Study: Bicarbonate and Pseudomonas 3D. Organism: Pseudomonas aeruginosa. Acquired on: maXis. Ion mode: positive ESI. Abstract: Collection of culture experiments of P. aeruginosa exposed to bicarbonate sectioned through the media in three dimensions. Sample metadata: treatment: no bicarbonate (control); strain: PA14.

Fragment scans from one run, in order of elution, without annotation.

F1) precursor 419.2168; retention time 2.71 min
152.0537	18
152.8956	14
155.0822	15
171.0717	23
185.0949	18
187.1046	100
188.1107	17
189.0875	16
198.1230	14
201.1169	15
203.0947	21
214.1305	14
232.1146	14
268.1197	15
284.1590	14
315.3120	17
315.9689	20
317.1537	14
326.6508	16
336.8278	16
357.1765	18
384.2039	23

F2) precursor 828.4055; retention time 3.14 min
86.0948	14
189.0764	15
242.1484	21
257.1273	16
276.1127	13
305.2107	14
341.1341	15
341.2185	18
342.2227	15
357.7587	17
364.1903	16
488.2004	100
489.2053	35
490.2178	24
529.0229	13
538.5107	13
569.7272	13
576.8711	13
587.2582	19
637.8821	13
681.3497	21
828.4053	52

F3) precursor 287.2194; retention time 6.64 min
91.0655	19
105.0690	22
117.0539	18
118.0691	26
121.0974	27
124.0860	21
131.0909	18
145.0474	19
147.0364	24
148.0802	21
149.1288	17
159.0678	100
166.1040	18
169.0881	19
172.0773	26
176.0653	18
183.0625	18
185.0771	25
185.1069	19
215.1848	17
216.0867	19
261.1306	21

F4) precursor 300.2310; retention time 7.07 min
62.9941	5
82.9425	5
97.0935	5
123.1114	6
125.0978	5
128.0656	6
130.0642	9
133.1037	5
135.0788	5
149.1324	5
159.0658	49
160.0762	6
172.0729	30
173.0787	6
184.0740	18
186.0870	9
187.0593	6
189.1230	5
193.1539	6
198.0855	5
298.2136	13
300.2298	100

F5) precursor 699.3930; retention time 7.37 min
136.0697	15
137.0756	14
184.0723	71
204.1394	15
211.1281	16
227.2049	16
237.1115	14
248.1273	16
315.1050	31
316.1113	21
330.2614	15
337.9532	14
357.1360	13
383.0010	14
393.2690	14
403.1977	14
407.2808	37
472.8559	14
503.2482	26
504.2541	20
553.3452	36
699.3984	100

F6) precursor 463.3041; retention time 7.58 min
142.0538	10
162.0192	11
164.9219	10
172.9486	10
191.1076	10
215.0830	10
223.1331	10
225.0047	13
229.1685	8
237.1296	8
264.1429	8
277.2186	10
283.1429	9
293.1540	9
293.2152	9
298.3397	8
326.1808	12
334.9447	9
376.1806	8
450.1224	9
460.2667	8
463.3051	100

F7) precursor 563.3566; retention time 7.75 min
144.0963	13
161.0188	12
238.0795	12
244.9994	13
259.8989	11
287.2080	11
291.2342	15
293.1721	100
293.2461	19
294.1774	23
295.1944	11
306.2089	11
319.1219	11
321.2133	13
321.2422	18
325.2301	12
335.1958	11
343.2243	16
404.2916	13
448.1930	12
515.3383	12
561.4016	18

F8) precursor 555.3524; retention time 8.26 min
104.1034	23
105.1098	12
125.0001	12
136.1181	12
164.9155	12
169.0433	16
184.0723	13
187.0558	17
193.0331	13
211.1315	36
220.9943	12
239.1613	17
277.2108	34
279.1996	19
301.1439	12
302.2069	32
357.1895	28
369.3370	13
386.2125	14
409.2915	25
410.2964	12
555.3538	100

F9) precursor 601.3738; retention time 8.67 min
83.0470	13
107.0499	17
149.0542	35
159.0848	13
163.1096	21
267.1234	100
279.1629	16
291.2066	13
301.1421	15
319.2598	16
323.1866	59
323.2485	16
324.1921	13
332.2685	13
375.2631	15
384.8268	13
415.1744	31
416.1703	13
433.1914	13
467.0760	13
471.2415	28
527.2902	32

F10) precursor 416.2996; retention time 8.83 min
79.0444	14
93.0338	15
107.0465	14
125.0569	33
125.0888	14
135.0414	13
144.0197	12
149.0875	12
153.0530	100
153.0774	12
155.0612	18
162.9895	12
171.0645	42
172.0658	15
174.1004	16
197.0890	14
208.0340	12
225.1087	11
230.9137	13
248.1516	12
264.2685	11
323.2466	11

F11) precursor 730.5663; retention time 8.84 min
87.0382	10
89.0624	11
104.1053	10
125.0075	12
133.0840	19
135.0787	10
155.1776	10
175.1012	9
177.1084	22
184.0717	100
185.0703	16
248.1610	10
322.1860	10
331.2799	10
361.2678	19
395.2808	10
411.2148	10
415.3245	9
421.2519	17
591.1912	10
713.5240	11
730.5566	14

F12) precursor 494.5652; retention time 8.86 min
97.0589	6
135.1135	7
159.9686	6
164.9369	7
173.1368	7
177.1300	8
184.0754	6
212.1051	7
239.0772	7
242.2825	7
266.1756	6
276.1654	7
321.2844	6
357.1542	6
357.2707	7
439.8241	6
458.1877	7
474.4254	6
479.2870	8
491.4023	6
492.2902	7
494.5650	100

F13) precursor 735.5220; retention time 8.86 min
86.0931	6
87.0401	6
117.0949	6
153.0506	6
184.0714	100
185.0751	24
194.1146	8
269.2198	6
284.9585	6
313.2719	8
333.1970	6
333.2805	6
377.0715	6
421.2597	23
422.2526	16
433.3407	7
453.0411	7
454.5330	6
458.3112	10
521.2526	6
601.2974	6
735.5287	56

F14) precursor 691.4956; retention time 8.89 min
184.0713	10
195.1322	7
247.2101	8
275.1950	7
277.2400	7
291.1592	7
303.2210	7
305.2458	7
335.2195	22
350.2988	8
351.2506	7
363.2846	12
375.2807	7
377.1781	7
377.2676	8
377.2733	10
377.3012	25
383.2492	7
449.3590	7
536.7692	8
689.4250	9
691.4960	100

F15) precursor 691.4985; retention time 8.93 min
86.0934	14
90.9729	14
111.1160	16
135.0884	15
172.1108	15
184.0706	59
221.1693	15
283.0230	15
293.1750	14
304.2612	14
331.1111	16
335.2090	24
335.2328	21
336.2308	20
376.2932	17
377.2668	28
377.3023	17
378.2507	22
391.3244	19
392.3057	20
405.2905	15
691.5038	100

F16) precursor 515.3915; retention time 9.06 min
121.0666	24
159.0623	15
159.1149	15
165.0544	14
179.0746	16
184.0700	15
189.0466	27
201.1058	17
211.0527	27
217.0904	16
221.1067	13
241.0823	13
257.2617	17
264.2633	20
266.1453	14
280.3002	13
344.2156	18
407.3589	14
456.2921	17
496.4580	17
496.5732	14
515.3872	100

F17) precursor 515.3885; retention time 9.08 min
78.0418	17
95.0841	29
101.0730	15
109.0973	14
123.1133	15
176.1124	20
202.1219	48
203.1257	16
220.1311	20
230.1169	15
240.8254	16
248.1296	55
257.2469	48
258.2518	15
266.1302	22
344.1791	25
404.1965	30
405.2225	21
456.3073	45
457.2992	16
471.1694	17
515.3895	100

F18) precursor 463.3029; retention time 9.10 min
132.0826	11
151.0305	10
179.0605	10
184.1666	9
209.1562	9
239.1873	11
240.0550	10
242.2807	10
268.3001	9
280.0931	10
305.9471	9
317.1992	10
344.2183	9
351.1747	16
401.2147	10
405.2902	10
415.2889	11
417.3255	11
421.4064	9
461.2893	12
461.3320	13
463.2998	100

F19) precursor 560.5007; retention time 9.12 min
79.9982	7
121.0972	7
123.1181	7
144.0747	9
153.0899	7
160.1094	8
184.0716	7
210.1094	8
211.0960	8
231.0892	7
270.2350	7
291.2204	8
302.2154	7
303.2289	8
319.2353	8
321.2415	7
349.2531	7
351.2545	8
392.3858	7
516.3311	7
545.4623	8
560.5010	100

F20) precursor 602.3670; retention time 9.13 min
135.0003	10
228.1398	10
246.1478	25
255.1394	11
256.1358	9
274.1463	13
292.1540	29
293.1606	11
294.1494	15
299.1676	11
301.1362	16
314.1414	12
321.2441	14
366.2384	12
386.0524	11
431.9638	10
482.3263	12
490.2325	11
517.3326	14
542.3562	27
543.3454	25
602.3687	100

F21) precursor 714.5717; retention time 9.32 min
105.1117	15
184.0732	100
184.1156	16
185.0960	14
191.0551	13
221.1298	13
271.2620	13
285.2703	14
293.2045	17
307.1761	14
308.0756	13
349.2824	13
389.3358	13
394.1592	14
406.2878	21
417.3672	16
419.3053	23
461.1448	14
551.4249	14
575.5024	21
577.5190	77
578.5280	25

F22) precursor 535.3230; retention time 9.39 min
95.0832	4
121.0994	4
252.2673	14
264.2684	100
282.2751	15
535.3278	5

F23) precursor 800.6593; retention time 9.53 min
98.0348	21
102.0912	19
117.0864	21
183.9919	25
184.0740	100
185.0771	29
195.0077	20
197.0950	18
252.2638	25
253.2761	19
264.2675	42
264.9934	24
265.2676	30
276.1723	18
335.2250	21
405.3170	22
444.3131	19
545.2480	18
576.5813	19
602.5911	38
620.6033	27
632.4431	19

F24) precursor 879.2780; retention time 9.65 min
184.0643	8
263.1419	8
268.2613	8
286.0381	11
308.3058	9
359.0496	8
415.1767	9
471.1038	100
471.2408	9
472.1035	24
473.1059	56
474.1060	11
527.3062	9
549.3411	11
563.2234	9
564.2227	8
578.2566	9
581.2522	9
690.6493	11
693.3699	8
875.5985	10
876.6178	14

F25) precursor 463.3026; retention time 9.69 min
107.0814	8
111.0610	8
111.0778	8
124.0826	15
125.0695	8
126.0666	8
127.0708	8
133.0760	8
135.0554	8
138.1010	8
141.0530	9
178.1205	8
293.2076	8
298.3526	10
351.1754	28
352.1689	13
363.2915	8
413.3051	8
423.3674	8
461.2924	9
461.3725	13
463.3022	100

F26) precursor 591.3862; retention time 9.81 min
113.0730	6
124.0838	6
152.0953	5
182.9604	6
207.1262	5
219.0982	5
263.2421	6
266.1884	6
284.1971	7
330.1471	6
349.1536	6
355.0796	7
419.2513	5
451.3035	7
475.3695	5
478.2924	6
479.2560	35
532.3799	5
547.3887	9
588.4482	8
589.4480	9
591.3882	100

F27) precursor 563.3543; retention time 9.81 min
151.0737	24
173.1393	11
179.0683	51
197.0791	90
200.0805	10
215.0871	14
236.1232	11
239.0941	15
264.2696	16
274.1394	14
286.3182	13
391.2090	13
392.2132	11
420.3591	10
448.2683	10
451.2343	30
452.2308	11
499.3851	10
503.3291	12
560.3887	26
561.3987	34
563.3566	100

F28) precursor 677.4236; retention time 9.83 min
149.1362	5
207.0976	6
227.1235	5
256.1214	5
279.0840	6
281.1059	5
327.1469	5
339.1411	7
353.1606	5
364.1527	5
378.6904	5
394.2187	6
505.2772	24
506.3096	6
565.3077	6
617.3925	14
617.5096	5
618.3979	11
674.3610	6
674.4738	16
675.4835	7
677.4219	100

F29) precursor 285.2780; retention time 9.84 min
91.0484	24
103.0572	17
132.0416	14
133.0478	13
146.0584	35
147.0691	12
147.1158	13
148.0867	12
153.0503	19
159.0669	21
162.0538	13
165.9721	12
172.0865	12
174.0636	16
175.0616	52
176.0622	22
183.1134	15
186.0529	100
187.0559	31
189.0982	13
201.0800	12
209.1621	13

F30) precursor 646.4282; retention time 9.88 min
141.0930	15
205.0884	19
207.1365	19
213.1247	14
223.0973	92
233.1539	16
260.0883	15
260.1255	17
262.1373	15
265.1056	18
280.1586	18
281.1343	18
319.2721	16
472.2668	21
477.3221	20
534.3000	21
584.3907	15
586.4086	22
587.4085	21
644.4078	100
644.5358	20
646.4307	79
